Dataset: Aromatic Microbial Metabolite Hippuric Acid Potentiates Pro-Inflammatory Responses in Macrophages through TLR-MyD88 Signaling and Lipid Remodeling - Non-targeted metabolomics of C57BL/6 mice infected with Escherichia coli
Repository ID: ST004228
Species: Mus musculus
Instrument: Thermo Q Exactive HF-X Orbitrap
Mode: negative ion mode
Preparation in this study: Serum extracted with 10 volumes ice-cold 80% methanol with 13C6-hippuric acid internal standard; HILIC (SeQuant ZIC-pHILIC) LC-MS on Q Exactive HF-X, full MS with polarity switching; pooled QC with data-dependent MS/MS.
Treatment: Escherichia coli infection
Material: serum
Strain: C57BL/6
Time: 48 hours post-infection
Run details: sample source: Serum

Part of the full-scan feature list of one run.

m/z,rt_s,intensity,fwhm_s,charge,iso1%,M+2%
766.6846,979,2.4e5,6,-,-,-
366.8443,980,3.7e6,9,-,-,-
200.9420,980,2.2e6,12,-,-,-
244.9318,980,8.3e5,11,-,-,-
424.8294,980,7.8e5,8,-,-,-
340.8590,980,6.6e5,10,-,-,-
368.8424,980,5.2e5,8,-,-,-
266.9140,980,4.9e5,11,-,-,-
391.8435,980,3.2e5,7,-,-,-
388.8524,980,2.9e5,8,-,-,-
450.8108,980,2.6e5,4,-,-,-
95.9858,981,3.4e6,6,-,-,-
138.0197,981,2.4e6,8,-,-,-
161.9575,981,1.5e6,11,-,-,-
154.9155,981,1.5e6,5,-,-,-
234.8947,981,1.4e6,14,-,-,-
274.8873,981,1.4e6,10,-,-,-
156.9520,981,1.2e6,11,-,-,-
140.9397,981,1.2e6,11,-,-,-
488.7829,981,6.1e5,9,-,-,-
554.7547,981,4.8e5,8,-,-,-
396.8254,981,3.5e5,9,-,-,-
384.8163,981,3.2e5,8,-,-,-
252.9053,981,3.0e5,14,-,-,-
450.7882,981,3.0e5,8,-,-,-
660.7196,981,2.8e5,6,-,-,-
594.7476,981,2.5e5,8,-,-,-
676.6932,981,2.5e5,6,-,-,-
532.7728,981,2.3e5,7,-,-,-
458.7981,981,2.1e5,5,-,-,-
84.0091,982,3.3e6,7,-,-,-
86.9747,982,2.2e6,17,-,-,-
118.9576,982,1.8e6,7,-,-,-
448.7902,982,1.7e6,8,-,-,-
382.8183,982,1.6e6,8,-,-,-
304.8698,982,9.7e5,10,-,-,-
194.9081,982,4.7e5,11,-,-,-
356.8331,982,4.0e5,11,-,-,-
440.8032,982,4.0e5,6,1,35,-
570.7289,982,3.3e5,7,-,-,-
462.7977,982,2.6e5,8,-,-,-
198.9054,983,3.4e6,6,-,-,-
342.8257,983,2.3e6,10,-,-,-
91.0221,983,1.8e6,33,-,-,-
278.8519,983,5.5e5,11,-,-,-
296.8950,983,4.6e5,12,-,-,-
282.8878,983,4.2e5,11,-,-,-
504.7571,983,3.8e5,8,-,-,-
586.7029,983,2.6e5,8,-,-,-
548.7466,983,2.3e5,6,-,-,-
466.7619,983,2.3e5,9,-,-,-
464.7640,984,9.9e5,8,-,-,-
290.8612,984,8.8e5,22,-,-,-
344.8238,984,4.4e5,11,-,-,-
74.9678,984,3.2e5,8,-,-,-
478.7714,984,2.4e5,7,-,-,-
400.7903,984,2.4e5,10,-,-,-
404.8261,984,2.4e5,9,-,-,-
174.9522,984,2.2e5,9,-,-,-
262.9040,984,2.1e5,18,-,-,-
276.8538,985,2.7e6,12,-,-,-
78.9591,985,1.0e6,11,-,-,-
398.7922,985,8.4e5,14,-,-,-
320.8437,985,8.0e5,12,-,-,-
520.7308,985,2.3e5,12,-,-,-
334.8510,985,2.1e5,22,-,-,-
198.9054,987,4.2e6,5,1,2,12
143.1077,987,1.5e6,42,-,-,-
216.9160,987,6.6e5,12,-,-,-
480.7381,987,5.4e5,14,-,-,-
141.9736,987,5.3e5,16,-,-,-
183.9654,987,4.0e5,16,-,-,-
602.6772,987,2.2e5,9,-,-,-
95.9857,988,4.1e6,7,1,2,6
84.0091,988,3.9e6,19,-,-,-
154.9155,988,3.4e6,9,-,-,-
358.7998,988,1.3e6,12,-,-,-
260.9058,988,1.2e6,12,-,-,-
250.8686,988,8.0e5,16,-,-,-
292.8279,988,7.6e5,11,-,-,-
336.8178,988,6.4e5,11,-,-,-
414.7663,988,5.9e5,12,-,-,-
177.9314,988,5.3e5,12,-,-,-
312.8692,988,5.3e5,15,-,-,-
360.7979,988,4.3e5,12,-,-,-
298.8617,988,3.1e5,10,-,-,-
119.0016,989,5.5e5,17,-,-,-
214.9109,989,5.1e5,18,-,-,-
374.7736,989,4.8e5,11,-,-,-
496.7122,989,3.4e5,11,-,-,-
350.8250,989,2.4e5,15,-,-,-
160.9535,989,2.1e5,11,-,-,-
93.0346,992,2.8e6,38,-,-,-
157.1234,992,1.3e6,10,-,-,-
372.8068,992,3.2e5,19,-,-,-
306.8352,992,2.9e5,14,-,-,-
174.9529,992,2.6e5,6,-,-,-
138.0197,993,2.3e6,11,-,-,-
121.0295,993,1.1e6,66,-,-,-
428.7735,993,2.9e5,14,-,-,-
494.7457,993,2.1e5,17,-,-,-
143.1077,994,1.3e6,3,-,-,-
412.7996,998,2.6e5,22,-,-,-
176.9609,999,5.1e5,23,-,-,-
448.8150,1000,3.9e5,10,-,-,-
396.8255,1000,2.3e5,10,-,-,-
426.8327,1000,2.1e5,14,-,-,-
274.8873,1001,7.1e5,15,-,-,-
410.8589,1001,5.3e5,22,-,-,-
470.7970,1001,2.7e5,10,-,-,-
340.8590,1001,2.5e5,14,-,-,-
116.9286,1002,1.8e6,10,-,-,-
143.1078,1002,1.3e6,17,-,-,-
388.8771,1004,2.3e5,25,-,-,-
191.0199,1005,1.1e6,5,-,-,-
608.8061,1005,2.2e5,18,-,-,-
84.0091,1006,3.7e6,13,-,-,-
115.0765,1006,9.9e5,13,-,-,-
87.0452,1006,7.0e5,50,-,-,-
432.8409,1006,6.7e5,16,-,-,-
174.9522,1006,4.5e5,23,-,-,-
454.8232,1006,3.2e5,13,-,-,-
78.9591,1008,1.0e6,22,-,-,-
116.9596,1008,8.6e5,9,-,-,-
115.0764,1009,1.0e6,6,-,-,-
194.9059,1012,2.3e6,7,-,-,-
274.8823,1012,1.8e6,6,-,-,-
84.0091,1013,3.7e6,13,-,-,-
116.9286,1013,2.5e6,16,-,-,-
101.0608,1013,1.1e6,18,-,-,-
176.9609,1013,6.2e5,15,-,-,-
614.8137,1013,2.5e5,33,-,-,-
138.0197,1014,2.5e6,29,-,-,-
96.9697,1014,9.7e5,51,-,-,-
416.8670,1014,8.8e5,46,-,-,-
194.9060,1016,2.2e6,7,-,-,-
143.1078,1017,1.4e6,7,-,-,-
218.9207,1017,8.4e5,55,-,-,-
87.0452,1017,6.9e5,5,1,5,-
100.9856,1018,4.0e6,14,-,-,-
144.9755,1018,2.2e6,7,-,-,-
258.9132,1018,8.8e5,33,-,-,-
162.9602,1018,7.9e5,5,-,-,-
188.9395,1018,6.0e5,5,-,-,-
228.9320,1018,5.9e5,5,-,-,-
236.9313,1018,4.9e5,44,-,-,-
438.8490,1018,4.1e5,25,-,-,-
324.8851,1018,3.7e5,18,-,-,-
334.8963,1018,2.5e5,5,-,-,-
364.8776,1018,2.5e5,18,-,-,-
430.8498,1018,2.3e5,7,-,-,-
294.9037,1018,2.3e5,6,-,-,-
460.8311,1018,2.2e5,15,-,-,-
298.9058,1018,2.2e5,22,-,-,-
244.9057,1018,2.1e5,5,-,-,-
84.0091,1022,3.4e6,7,-,-,-
93.0346,1022,2.7e6,10,-,-,-
191.0199,1022,2.2e6,18,-,-,-
394.8847,1022,1.4e6,76,-,-,-
84.0091,1024,3.5e6,6,-,-,-
86.9747,1024,1.9e6,14,-,-,-
144.9754,1024,9.2e5,48,-,-,-
219.1756,1025,2.7e6,33,-,-,-
78.9591,1025,1.3e6,16,-,-,-
101.0608,1025,1.0e6,19,-,-,-
87.0452,1025,7.4e5,8,-,-,-
592.8315,1025,4.5e5,49,-,-,-
194.9059,1026,2.2e6,51,-,-,-
91.0221,1028,1.8e6,21,-,-,-
174.9524,1028,5.4e5,17,-,-,-
143.1077,1030,1.4e6,9,-,-,-
174.9603,1031,5.1e5,7,-,-,-
570.8492,1032,7.5e5,76,-,-,-
94.9930,1032,5.9e5,32,-,-,-
91.0221,1036,1.8e6,13,-,-,-
78.9591,1036,1.2e6,8,-,-,-
87.0451,1036,6.9e5,18,-,-,-
93.0346,1038,2.7e6,28,-,-,-
191.0198,1039,2.3e6,17,-,-,-
78.9591,1039,1.2e6,16,-,-,-
115.0764,1039,1.0e6,28,-,-,-
138.0196,1040,2.5e6,21,-,-,-
234.9360,1040,1.1e6,48,-,-,-
94.9928,1040,6.6e5,11,-,-,-
143.1077,1041,1.4e6,9,-,-,-
100.9856,1042,1.4e6,43,-,-,-
174.9523,1042,5.1e5,26,-,-,-
86.9747,1044,2.0e6,14,-,-,-
101.0608,1044,1.0e6,23,-,-,-
214.9368,1045,1.3e6,72,-,-,-
94.9930,1046,6.8e5,8,-,-,-
234.9236,1049,2.3e6,60,-,-,-
143.1077,1049,1.4e6,11,-,-,-
115.0764,1049,1.1e6,22,-,-,-
157.1233,1053,1.2e6,6,-,-,-
87.0451,1053,7.2e5,20,-,-,-
94.9930,1054,7.6e5,9,-,-,-
86.9747,1055,1.9e6,5,-,-,-
91.0221,1057,1.7e6,5,-,-,-
138.0196,1058,2.3e6,7,-,-,-
